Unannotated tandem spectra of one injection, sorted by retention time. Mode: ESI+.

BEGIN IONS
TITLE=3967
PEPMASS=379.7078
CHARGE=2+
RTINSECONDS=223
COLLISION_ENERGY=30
80.0544 17
84.0443 15
87.0440 8
89.0597 100
102.0551 37
102.0677 18
118.0862 84
120.0807 10
124.0807 12
133.0859 71
143.1178 36
169.0969 9
171.1126 21
177.1122 20
183.1128 12
199.1073 24
217.1335 70
218.1365 8
227.1024 58
229.1183 18
245.1287 59
246.1318 9
268.1654 32
316.1654 8
326.1707 14
344.1817 30
387.2386 13
415.2350 12
END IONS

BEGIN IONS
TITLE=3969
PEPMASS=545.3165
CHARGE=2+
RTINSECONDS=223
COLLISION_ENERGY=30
125.0610 2
129.0548 1
131.0703 7
133.0859 100
134.0901 5
137.0596 8
139.0750 2
151.0968 5
153.0550 1
155.0699 14
157.0856 3
173.0804 2
175.0966 3
177.1122 15
178.1155 1
181.0864 1
195.1229 8
199.0966 6
201.1127 1
219.1222 1
239.1487 6
243.1217 6
269.1383 1
283.1745 2
287.1490 5
327.2020 2
331.1766 3
375.2026 2
END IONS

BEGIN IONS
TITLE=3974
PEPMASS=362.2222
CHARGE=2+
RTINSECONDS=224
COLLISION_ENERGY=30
80.0544 25
80.5558 2
87.0440 9
89.0597 100
90.0630 4
102.0675 21
102.5694 1
111.0728 1
117.0907 1
124.0806 11
124.5829 1
131.0705 2
133.0859 48
134.0890 2
144.5940 1
146.0937 3
155.0985 2
177.1120 9
END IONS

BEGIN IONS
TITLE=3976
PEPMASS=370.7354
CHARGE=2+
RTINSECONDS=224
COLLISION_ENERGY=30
80.0544 18
80.5559 1
87.0440 9
89.0596 100
90.0629 3
102.0674 19
102.5692 1
117.0911 1
120.0805 3
124.0806 12
131.0703 2
133.0859 58
134.0891 3
146.0935 5
155.0989 4
175.0966 1
177.1122 14
221.1379 2
END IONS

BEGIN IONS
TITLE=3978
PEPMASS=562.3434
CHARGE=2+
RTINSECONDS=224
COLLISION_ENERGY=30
117.0913 2
119.0489 1
125.0609 2
131.0706 7
133.0859 100
134.0896 8
137.0598 5
151.0962 6
155.0698 10
157.0859 3
175.0957 5
177.1121 25
178.1154 2
195.1228 9
199.0970 7
201.1105 1
221.1377 4
226.9325 1
229.1546 1
239.1485 9
243.1234 7
283.1741 5
287.1483 5
327.2014 3
331.1768 2
371.2268 3
375.2039 2
415.2555 2
END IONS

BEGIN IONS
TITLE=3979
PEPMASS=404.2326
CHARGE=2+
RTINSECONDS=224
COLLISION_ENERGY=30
87.0440 35
89.0597 100
90.0631 3
95.0492 2
99.0440 18
100.0521 6
102.0672 2
109.0649 1
111.0440 13
113.0597 4
117.0909 2
122.0649 14
124.0808 2
125.0602 3
129.0545 5
131.0703 6
133.0859 46
134.0895 2
137.0594 2
144.0780 9
155.0702 10
166.0913 3
173.0805 4
175.0968 3
177.1120 7
199.0965 2
219.1231 1
243.1229 2
END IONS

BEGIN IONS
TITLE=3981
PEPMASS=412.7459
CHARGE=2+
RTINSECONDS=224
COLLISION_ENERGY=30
87.0440 31
89.0596 100
90.0632 3
95.0491 2
99.0440 18
100.0522 3
102.0677 2
111.0440 14
113.0597 4
117.0910 2
122.0649 11
125.0594 3
129.0547 5
131.0702 6
133.0858 58
134.0896 2
137.0598 2
144.0780 8
151.0961 2
155.0703 11
166.0914 6
173.0807 4
175.0965 5
177.1121 12
195.1221 2
199.0970 3
219.1221 3
261.1329 2
END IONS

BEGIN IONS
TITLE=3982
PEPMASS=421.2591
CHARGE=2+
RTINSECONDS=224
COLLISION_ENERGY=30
89.0597 100
90.0630 4
99.0440 18
111.0440 13
113.0599 3
117.0912 4
122.0650 8
125.0593 3
129.0548 5
131.0702 8
133.0859 66
134.0889 4
144.0782 9
155.0704 12
166.0912 6
173.0810 5
175.0966 7
177.1121 17
197.1098 3
199.0967 4
217.1075 3
219.1234 4
221.1377 3
239.1486 3
261.1339 4
283.1761 3
305.1606 3
327.2019 3
END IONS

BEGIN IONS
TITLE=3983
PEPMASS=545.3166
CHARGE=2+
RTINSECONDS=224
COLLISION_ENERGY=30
117.0909 2
125.0599 3
127.0754 2
131.0701 6
133.0859 100
134.0891 6
137.0593 6
151.0966 5
153.0545 1
155.0699 11
156.6130 1
157.0863 2
175.0968 3
177.1121 17
181.0869 2
195.1220 7
199.0971 6
199.2230 1
201.1128 1
219.1224 1
221.1394 2
226.9313 3
239.1488 5
243.1223 5
283.1747 3
287.1487 3
331.1752 1
419.2280 1
END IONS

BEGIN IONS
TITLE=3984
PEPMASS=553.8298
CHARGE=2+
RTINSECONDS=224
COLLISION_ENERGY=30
119.0494 1
125.0603 2
131.0705 5
133.0859 100
134.0899 4
137.0599 7
151.0967 7
155.0697 8
157.0861 3
175.0968 5
177.1119 20
195.1238 10
199.0957 6
200.1395 6
221.1384 2
228.1338 4
229.1545 23
239.1491 9
243.1232 5
244.1308 2
283.1746 5
287.1483 2
325.1882 2
326.2076 78
327.2087 12
331.1758 3
371.2281 3
375.1992 2
END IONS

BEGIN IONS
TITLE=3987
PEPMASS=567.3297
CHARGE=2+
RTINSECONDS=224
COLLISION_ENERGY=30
125.0600 3
127.0750 1
129.0548 1
131.0703 7
133.0859 100
134.0892 5
137.0598 7
139.0757 2
151.0965 5
155.0703 11
157.0858 3
175.0963 4
177.1120 16
178.1165 1
181.0868 2
195.1225 6
199.0966 6
221.1376 1
239.1490 5
243.1223 4
269.1372 1
283.1743 3
287.1488 4
327.2026 2
331.1744 3
371.2308 1
375.2022 2
419.2288 1
END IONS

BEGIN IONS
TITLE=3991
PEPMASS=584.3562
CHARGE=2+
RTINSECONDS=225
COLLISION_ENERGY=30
131.0703 7
133.0859 100
134.0891 4
137.0595 6
151.0957 4
155.0704 10
157.0858 3
175.0967 5
177.1120 23
181.0863 1
195.1224 11
199.0966 8
201.1125 2
219.1231 1
221.1379 3
226.9429 2
239.1488 9
243.1225 7
265.1639 1
283.1754 8
287.1497 6
327.2022 5
331.1755 3
371.2278 3
375.2003 2
415.2538 3
419.2271 1
459.2778 2
END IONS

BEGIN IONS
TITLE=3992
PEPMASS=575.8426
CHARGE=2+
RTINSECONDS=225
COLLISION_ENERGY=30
125.0596 2
127.0764 1
131.0702 7
133.0859 100
134.0892 5
137.0596 8
139.0750 1
151.0964 5
153.0544 2
155.0701 10
157.0858 3
175.0968 5
177.1122 21
195.1227 8
199.0970 6
201.1127 1
221.1386 2
225.1117 1
226.9396 1
229.1544 2
239.1494 9
243.1227 5
283.1752 4
287.1487 4
327.2009 3
331.1754 3
371.2269 2
375.2016 2
END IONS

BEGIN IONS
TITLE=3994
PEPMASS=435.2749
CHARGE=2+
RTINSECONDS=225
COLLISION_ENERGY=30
95.0492 5
99.0440 27
102.0681 3
111.0441 22
113.0598 5
117.0912 3
122.0653 12
125.0601 6
129.0545 9
131.0701 8
133.0859 100
134.0893 5
137.0598 4
144.0782 9
151.0970 2
155.0702 21
166.0917 4
173.0812 7
175.0968 8
177.1122 21
195.1234 3
199.0964 3
217.1075 3
219.1226 2
221.1391 3
239.1485 3
261.1315 3
287.1500 4
END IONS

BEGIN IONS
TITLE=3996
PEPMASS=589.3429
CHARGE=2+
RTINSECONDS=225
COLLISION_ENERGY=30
125.0599 3
127.0754 1
131.0704 7
133.0859 100
134.0887 4
137.0599 10
139.0753 3
151.0966 3
153.0548 2
155.0701 13
157.0864 3
175.0965 4
177.1123 18
195.1227 8
199.0953 7
217.1081 1
221.1376 1
227.1017 3
228.1056 1
239.1484 6
243.1221 5
283.1747 2
287.1498 5
331.1767 3
344.1813 5
345.1848 4
375.1995 3
419.2309 2
END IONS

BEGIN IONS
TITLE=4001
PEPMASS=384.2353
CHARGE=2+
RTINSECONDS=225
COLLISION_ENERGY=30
80.5560 2
87.0440 9
89.0597 100
90.0630 3
102.0675 24
102.5691 1
111.0728 1
124.0806 13
124.5826 1
131.0699 2
133.0859 49
134.0894 2
146.0938 4
155.0989 3
177.1120 10
END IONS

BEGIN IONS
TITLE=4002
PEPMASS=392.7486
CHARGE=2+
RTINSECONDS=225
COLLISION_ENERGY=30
87.0440 11
89.0597 100
90.0630 3
102.0675 18
102.5693 2
111.0727 1
117.0910 2
124.0806 12
131.0703 3
133.0859 63
134.0894 2
146.0938 5
155.0994 5
175.0965 2
177.1121 15
221.1379 2
END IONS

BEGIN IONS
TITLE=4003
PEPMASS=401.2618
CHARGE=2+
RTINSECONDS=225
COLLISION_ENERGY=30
87.0441 9
89.0597 100
90.0631 3
102.0675 15
124.0806 16
124.5822 3
131.0703 2
133.0859 74
133.5877 2
134.0897 3
144.5936 2
146.0934 5
153.5992 1
155.0991 10
155.6005 1
168.1066 2
175.0966 2
177.1121 24
178.1157 1
199.1246 2
221.1385 4
226.9344 1
END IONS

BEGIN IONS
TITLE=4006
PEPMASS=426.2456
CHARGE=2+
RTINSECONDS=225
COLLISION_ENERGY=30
90.0632 5
95.0491 3
99.0440 32
100.0520 10
102.0672 4
111.0441 23
113.0596 7
117.0907 4
122.0650 25
122.5668 3
124.0806 3
125.0596 6
129.0546 9
131.0701 9
133.0859 100
134.0892 4
137.0600 3
144.0780 15
155.0703 18
166.0908 9
173.0809 5
175.0957 5
177.1119 16
195.1228 2
199.0963 4
217.1063 3
239.1489 2
305.1593 2
END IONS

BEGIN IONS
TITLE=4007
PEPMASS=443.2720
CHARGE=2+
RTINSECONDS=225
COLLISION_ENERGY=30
95.0492 4
99.0440 23
111.0439 18
113.0595 5
117.0910 4
122.0649 12
125.0597 4
129.0545 8
131.0702 12
133.0858 100
134.0895 5
144.0779 12
155.0703 18
166.0909 7
173.0815 6
175.0965 8
177.1120 25
188.1039 6
195.1226 4
199.0960 5
217.1067 5
219.1231 7
239.1494 4
241.1361 5
261.1326 4
283.1761 4
327.1996 4
371.2291 4
END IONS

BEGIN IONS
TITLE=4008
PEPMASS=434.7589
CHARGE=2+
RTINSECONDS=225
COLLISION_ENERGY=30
95.0492 4
99.0440 28
100.0523 3
111.0440 22
113.0598 6
117.0911 4
122.0650 17
125.0597 5
129.0543 9
131.0701 10
133.0858 100
134.0895 4
137.0598 3
144.0780 13
155.0705 18
166.0912 8
173.0813 6
175.0963 7
177.1121 22
188.1042 4
195.1232 4
199.0966 3
219.1233 4
221.1374 3
239.1501 3
261.1328 4
305.1595 3
327.2024 3
END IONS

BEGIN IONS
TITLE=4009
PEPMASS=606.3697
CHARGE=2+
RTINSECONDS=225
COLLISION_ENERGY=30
131.0704 7
133.0859 100
134.0887 4
135.1017 1
137.0594 6
139.0753 1
151.0970 5
153.0545 2
155.0702 7
157.0859 3
175.0966 5
177.1121 22
178.1151 1
195.1230 9
199.0963 7
219.1221 2
221.1378 3
239.1488 9
243.1221 6
283.1759 7
287.1495 5
327.2010 3
331.1758 3
371.2274 2
375.2004 3
415.2551 2
419.2286 1
459.2810 1
END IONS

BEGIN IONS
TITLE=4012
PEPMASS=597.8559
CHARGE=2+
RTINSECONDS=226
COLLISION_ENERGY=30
125.0595 2
131.0702 8
133.0859 100
134.0886 4
137.0597 7
139.0746 2
151.0958 4
153.0547 2
155.0703 10
157.0862 3
175.0966 4
177.1120 21
181.0857 1
195.1225 9
199.0968 6
201.1120 1
221.1392 3
226.9363 2
239.1495 7
243.1226 4
283.1756 6
287.1480 5
327.2000 3
331.1746 3
371.2258 3
375.2013 2
415.2542 2
419.2272 1
END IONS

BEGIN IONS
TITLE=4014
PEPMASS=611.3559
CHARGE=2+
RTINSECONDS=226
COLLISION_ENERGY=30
129.0551 2
131.0700 6
133.0859 100
134.0896 6
137.0597 9
139.0756 2
151.0964 4
153.0548 1
155.0705 13
156.0735 1
157.0861 3
173.0933 1
175.0958 4
177.1120 19
178.1163 2
181.0863 2
195.1224 6
199.0965 6
201.1124 1
221.1375 2
239.1490 5
243.1227 5
283.1754 3
287.1487 4
331.1751 2
375.2012 2
419.2311 2
463.2539 1
END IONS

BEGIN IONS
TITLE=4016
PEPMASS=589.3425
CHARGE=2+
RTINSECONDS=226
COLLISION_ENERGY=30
125.0602 3
129.0552 1
131.0703 7
133.0859 100
134.0892 7
135.0727 1
137.0594 8
139.0757 1
151.0969 2
153.0545 2
155.0703 11
175.0968 3
177.1122 21
178.1152 1
181.0870 2
195.1230 6
199.0967 6
226.9285 2
239.1490 3
240.1525 1
243.1222 5
283.1766 3
287.1503 3
327.2019 2
331.1770 2
371.2275 1
601.9217 1
883.7898 1
END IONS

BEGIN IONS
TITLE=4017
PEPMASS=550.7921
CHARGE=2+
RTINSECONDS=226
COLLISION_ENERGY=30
133.0607 8
136.0757 21
155.0815 10
183.1491 15
213.0869 14
217.1336 11
230.1134 100
231.1167 7
235.1441 16
240.1705 3
245.1285 9
252.1342 10
263.1393 8
269.1605 2
337.2236 39
338.2257 6
342.1809 2
360.1913 3
365.2186 25
366.2228 3
399.2023 6
484.2909 2
496.2561 2
581.3422 5
594.3277 6
609.3380 5
610.3416 2
661.3339 4
END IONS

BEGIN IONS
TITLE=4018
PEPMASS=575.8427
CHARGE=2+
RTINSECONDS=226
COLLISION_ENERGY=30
125.0601 3
131.0705 6
133.0859 100
134.0890 7
135.0905 2
137.0599 7
139.0747 1
151.0966 4
153.0555 2
155.0706 8
157.0859 3
175.0969 5
177.1121 22
178.1161 2
181.0856 2
195.1227 10
199.0956 3
219.1233 2
221.1378 2
226.9373 2
239.1493 8
243.1226 4
283.1756 6
287.1484 4
327.2004 4
331.1745 3
371.2248 2
375.2032 2
END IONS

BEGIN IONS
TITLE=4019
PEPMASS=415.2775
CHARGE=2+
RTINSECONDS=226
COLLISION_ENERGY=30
87.0440 12
89.0597 100
90.0629 4
102.0674 15
102.5693 1
117.0909 1
124.0807 9
131.0701 4
133.0859 65
134.0896 4
146.0942 3
155.0988 5
175.0969 2
177.1119 16
221.1379 1
229.1549 2
565.2884 1
609.3150 1
653.3381 2
697.3608 1
END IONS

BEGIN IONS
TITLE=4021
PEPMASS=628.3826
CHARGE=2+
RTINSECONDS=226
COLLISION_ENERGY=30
131.0705 7
133.0860 100
134.0891 3
137.0598 7
151.0967 4
155.0703 9
157.0858 3
175.0964 4
177.1122 25
181.0859 2
195.1225 7
199.0964 6
219.1225 2
221.1380 3
229.1549 2
239.1492 7
243.1228 5
283.1753 6
287.1491 5
327.2019 4
331.1761 3
371.2292 3
375.2017 2
383.2286 3
384.2303 3
415.2521 2
419.2258 2
459.2802 2
END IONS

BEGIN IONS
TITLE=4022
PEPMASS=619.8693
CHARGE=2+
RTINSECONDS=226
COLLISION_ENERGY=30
129.0546 1
131.0702 7
133.0859 100
134.0894 3
137.0597 9
139.0758 1
151.0968 4
153.0550 2
155.0702 10
157.0856 4
173.0798 1
175.0965 4
177.1119 23
195.1228 9
199.0962 5
221.1390 3
225.1119 1
239.1485 8
243.1227 5
283.1752 5
287.1488 4
288.1524 1
327.2011 3
331.1750 4
371.2271 2
375.2032 3
415.2522 2
419.2268 1
END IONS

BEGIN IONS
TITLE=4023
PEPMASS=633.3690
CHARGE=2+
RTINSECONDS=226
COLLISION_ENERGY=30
133.0859 100
134.0893 5
137.0598 9
139.0757 2
151.0964 3
155.0703 11
157.0860 2
173.0816 1
175.0965 4
177.1122 19
178.1167 1
181.0856 1
195.1235 5
199.0967 5
221.1370 1
226.9357 1
239.1492 5
243.1229 4
283.1745 3
287.1478 4
327.2031 2
331.1746 3
375.2015 3
419.2267 2
463.2510 1
END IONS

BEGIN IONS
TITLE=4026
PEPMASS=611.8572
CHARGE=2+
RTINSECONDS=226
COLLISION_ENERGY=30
127.0746 1
129.0551 1
131.0704 8
133.0859 100
134.0893 6
137.0597 8
139.0755 2
151.0967 3
153.0543 1
155.0704 9
157.0856 2
175.0956 4
177.1121 17
178.1146 1
181.0855 1
195.1228 5
199.0960 4
221.1377 2
226.9385 2
239.1498 5
243.1223 4
283.1745 3
287.1467 4
327.2007 2
331.1758 2
371.2263 1
375.1981 2
END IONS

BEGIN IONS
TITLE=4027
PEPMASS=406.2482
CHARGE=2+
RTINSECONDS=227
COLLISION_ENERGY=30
87.0441 11
89.0597 100
90.0629 3
102.0675 24
102.5690 1
111.0728 1
117.0907 1
124.0806 13
124.5821 2
131.0702 2
133.0859 55
134.0891 2
144.5938 1
146.0934 3
155.0988 3
177.1121 10
END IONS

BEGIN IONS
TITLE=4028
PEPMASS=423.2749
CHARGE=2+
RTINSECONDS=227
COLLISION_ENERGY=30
89.0597 100
90.0630 4
100.5678 1
102.0676 20
102.5692 1
111.0725 1
117.0911 2
124.0806 13
131.0704 3
133.0860 76
134.0896 4
146.0939 5
153.5988 1
155.0989 10
155.6010 1
168.1075 1
175.0963 2
175.6123 2
177.1122 28
178.1158 1
199.1254 2
221.1377 4
226.9338 1
265.1646 1
END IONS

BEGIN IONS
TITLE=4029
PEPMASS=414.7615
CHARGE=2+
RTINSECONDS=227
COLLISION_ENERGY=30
87.0441 11
89.0597 100
90.0631 3
100.5678 1
102.0675 20
102.5694 1
111.0730 1
117.0913 2
124.0807 11
124.5826 1
131.0702 4
133.0859 66
134.0894 3
146.0939 5
155.0989 6
168.1069 1
175.0965 2
177.1123 14
178.1154 1
221.1384 1
229.1549 1
END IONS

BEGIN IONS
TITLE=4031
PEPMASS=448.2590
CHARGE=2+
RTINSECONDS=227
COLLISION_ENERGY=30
95.0493 4
99.0440 34
100.0521 7
102.0675 5
111.0441 24
113.0597 9
117.0911 3
122.0650 24
122.5674 2
124.0808 4
125.0591 7
129.0546 11
131.0703 11
133.0858 100
134.0895 4
137.0601 4
144.0780 17
155.0703 19
166.0908 6
173.0803 5
175.0973 5
177.1120 16
195.1228 2
199.0961 4
217.1073 3
219.1225 2
243.1217 2
283.1756 2
END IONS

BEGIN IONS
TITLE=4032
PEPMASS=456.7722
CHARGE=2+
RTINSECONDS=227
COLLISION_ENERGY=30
99.0441 27
100.0527 5
102.0677 3
111.0440 19
113.0597 7
117.0911 4
122.0651 14
125.0597 4
129.0549 7
131.0703 9
133.0859 100
134.0896 3
137.0602 3
144.0780 10
155.0702 16
166.0912 7
173.0811 6
175.0962 7
177.1119 21
188.1042 3
195.1225 3
199.0960 5
217.1080 3
219.1221 3
239.1495 4
243.1232 3
261.1332 3
327.2024 3
END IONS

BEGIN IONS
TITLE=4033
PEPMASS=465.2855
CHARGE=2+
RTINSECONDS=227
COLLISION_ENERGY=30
99.0441 22
100.0524 3
111.0441 16
113.0594 5
117.0913 4
122.0651 9
125.0596 4
129.0544 7
131.0706 10
133.0859 100
134.0893 4
137.0598 4
144.0779 10
155.0703 15
155.0990 3
166.0912 7
173.0805 6
175.0963 6
177.1122 26
219.1228 5
221.1384 4
239.1492 3
263.1488 3
283.1743 3
305.1598 3
327.2024 4
371.2261 3
415.2545 3
END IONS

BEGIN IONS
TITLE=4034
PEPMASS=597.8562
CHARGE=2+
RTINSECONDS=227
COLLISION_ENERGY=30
125.0599 1
127.2743 1
131.0705 7
133.0859 100
134.0895 4
137.0598 5
139.0757 2
151.0962 3
153.9769 1
155.0698 9
157.0871 3
175.0968 5
177.1120 22
178.1155 2
195.1227 8
199.0966 3
221.1385 2
239.1491 6
243.1217 3
283.1757 6
287.1496 4
309.1874 2
327.2019 2
331.1748 2
371.2299 2
372.9792 1
375.1991 2
415.2555 1
END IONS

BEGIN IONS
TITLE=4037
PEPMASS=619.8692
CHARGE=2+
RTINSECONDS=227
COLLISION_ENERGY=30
129.0552 1
131.0707 7
133.0859 100
134.0895 6
137.0594 7
139.0749 2
151.0969 4
155.0705 8
157.0868 3
175.0959 7
177.1123 23
178.1155 1
181.0856 2
195.1224 9
199.0964 5
221.1381 3
225.1105 2
226.9411 2
239.1493 7
243.1240 4
283.1752 4
287.1490 4
327.2029 4
331.1734 2
371.2313 1
375.2017 2
415.2544 2
463.2519 1
END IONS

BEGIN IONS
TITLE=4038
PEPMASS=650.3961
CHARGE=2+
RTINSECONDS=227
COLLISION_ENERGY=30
137.0596 25
139.0757 7
151.0965 13
153.0543 6
155.0703 33
157.0863 13
175.0969 21
177.1121 100
178.1156 8
195.1224 31
199.0964 24
201.1124 5
219.1221 4
221.1383 15
226.9426 8
239.1489 30
241.1076 5
243.1222 25
265.1670 7
283.1753 28
287.1499 18
327.2019 16
331.1753 13
371.2252 10
375.2014 11
415.2552 12
419.2273 7
783.3102 4
END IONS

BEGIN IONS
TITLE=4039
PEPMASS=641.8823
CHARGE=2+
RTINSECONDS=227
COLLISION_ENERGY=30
134.0895 16
137.0597 36
139.0754 5
151.0970 12
153.0552 6
155.0702 39
157.0868 11
175.0969 18
177.1123 100
178.1151 6
181.0858 8
195.1229 33
199.0972 23
201.1129 6
219.1217 5
221.1380 10
225.1126 5
239.1490 34
243.1219 18
283.1767 26
287.1486 23
327.2003 15
331.1767 13
371.2269 11
375.2009 10
415.2541 7
419.2276 9
459.2813 6
END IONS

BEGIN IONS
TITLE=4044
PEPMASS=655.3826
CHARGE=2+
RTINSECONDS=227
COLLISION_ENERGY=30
137.0598 43
139.0757 9
144.0784 4
151.0967 13
153.0548 8
155.0703 52
157.0862 15
163.0744 6
165.4193 4
173.0799 5
175.0958 27
177.1120 100
181.0848 10
195.1228 21
199.0964 33
221.1392 11
225.1107 5
239.1483 25
243.1220 21
283.1747 14
287.1492 21
327.2055 7
331.1752 17
375.2024 14
413.9938 6
463.2535 9
507.2903 5
1175.3541 6
END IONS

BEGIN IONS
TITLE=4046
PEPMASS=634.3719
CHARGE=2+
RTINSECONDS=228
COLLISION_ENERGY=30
133.0859 100
134.0893 11
137.0597 7
138.0628 1
139.0758 2
151.0967 2
153.0562 2
155.0701 8
156.0737 2
157.0864 2
175.0965 3
177.1122 18
178.1154 3
195.1233 4
199.0964 5
200.1001 2
217.1343 2
221.1380 1
226.9425 2
239.1489 4
243.1225 3
283.1751 2
287.1485 3
288.1526 1
327.2015 2
331.1752 2
375.2009 1
391.2582 1
END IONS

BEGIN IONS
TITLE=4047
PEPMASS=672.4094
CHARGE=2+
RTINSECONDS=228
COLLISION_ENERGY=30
151.0961 13
153.0548 6
155.0702 39
157.0863 12
175.0962 19
177.1121 100
178.1156 5
181.0865 5
195.1228 24
199.0964 24
201.1121 8
219.1231 7
221.1382 12
225.1125 5
226.9435 5
239.1490 32
243.1234 23
244.1269 6
283.1753 26
287.1482 20
327.2015 17
331.1746 17
371.2299 11
375.2024 10
415.2534 9
419.2280 9
459.2745 5
463.2518 8
END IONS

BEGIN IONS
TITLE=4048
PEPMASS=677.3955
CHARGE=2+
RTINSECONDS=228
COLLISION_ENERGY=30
145.4046 5
151.0963 8
155.0705 47
157.0861 8
175.0963 21
177.1122 100
178.1143 5
180.6077 5
181.0853 8
195.1228 19
199.0966 20
201.1120 6
221.1384 8
226.9213 5
226.9454 7
239.1485 18
243.1230 21
283.1756 10
287.1482 12
327.2019 9
331.1744 16
375.2018 16
419.2279 14
463.2500 7
637.6285 4
1303.5614 5
END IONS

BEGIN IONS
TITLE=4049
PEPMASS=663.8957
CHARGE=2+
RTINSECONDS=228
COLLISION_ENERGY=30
139.0750 6
151.0966 10
155.0703 41
157.0862 7
175.0966 17
177.1122 100
178.1151 4
181.0856 7
195.1230 24
199.0968 18
201.1125 6
221.1381 10
239.1493 26
243.1234 18
269.1388 5
283.1758 24
287.1494 18
302.1503 30
303.1528 4
327.2013 15
331.1748 11
371.2276 9
375.2025 13
415.2531 5
419.2263 9
459.2819 5
465.2132 4
507.2796 5
END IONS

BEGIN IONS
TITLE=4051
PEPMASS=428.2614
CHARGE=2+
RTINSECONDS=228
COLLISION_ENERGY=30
90.0627 5
91.0761 1
94.2040 1
100.5677 2
102.0675 45
102.5693 3
111.0728 3
117.0909 3
122.5812 1
124.0805 23
124.5822 2
130.0861 2
131.0702 4
133.0858 100
134.0893 4
144.5931 2
146.0937 7
153.5987 2
155.0990 6
159.1015 2
166.6084 1
168.1062 1
175.0965 2
177.1121 19
203.1293 1
226.9266 1
514.0479 1
END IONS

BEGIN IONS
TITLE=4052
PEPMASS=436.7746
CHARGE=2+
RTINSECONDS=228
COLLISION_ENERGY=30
100.5676 2
102.0675 25
102.5693 2
111.0724 1
113.0594 1
115.0749 1
117.0910 2
124.0806 16
124.5820 2
131.0706 5
133.0858 100
133.5872 2
134.0894 5
144.5938 2
146.0936 7
153.5994 2
155.0988 8
159.1008 1
175.0962 4
177.1119 25
195.1229 2
199.1252 2
221.1379 2
END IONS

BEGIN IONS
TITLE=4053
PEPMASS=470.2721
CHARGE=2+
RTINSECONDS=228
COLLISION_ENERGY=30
99.0440 29
100.0522 7
102.0678 8
109.0650 2
111.0440 22
113.0597 5
117.0911 3
122.0650 24
122.5676 2
124.0808 4
125.0600 5
129.0548 10
131.0703 11
133.0859 100
134.0894 3
137.0600 4
144.0781 12
155.0703 18
159.1017 2
166.0910 7
173.0809 6
175.0969 5
177.1122 17
188.1045 2
199.0975 5
221.1386 2
226.9413 2
239.1486 2
END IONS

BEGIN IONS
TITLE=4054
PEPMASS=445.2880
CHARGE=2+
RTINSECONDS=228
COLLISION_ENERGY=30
100.5675 1
102.0674 22
102.5694 2
113.0598 1
117.0911 2
122.5807 1
124.0806 15
124.5823 1
130.0867 1
131.0699 5
133.0858 100
134.0893 4
146.0938 8
155.0990 11
155.6005 1
159.1023 1
168.1066 3
175.0967 3
175.6124 1
177.1119 32
177.1322 1
178.1150 2
199.1250 4
221.1380 7
265.1651 2
END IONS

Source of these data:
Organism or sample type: Lacticaseibacillus casei
MS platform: Thermo Orbitrap Exploris 120
Run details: time: 2 hours; method: positive ion mode, reversed phase; material: bacterial cells; treatment: hydrogen peroxide oxidative stress; genotype: evolved strain; medium: MRS; dose: 1.5 mM
Study: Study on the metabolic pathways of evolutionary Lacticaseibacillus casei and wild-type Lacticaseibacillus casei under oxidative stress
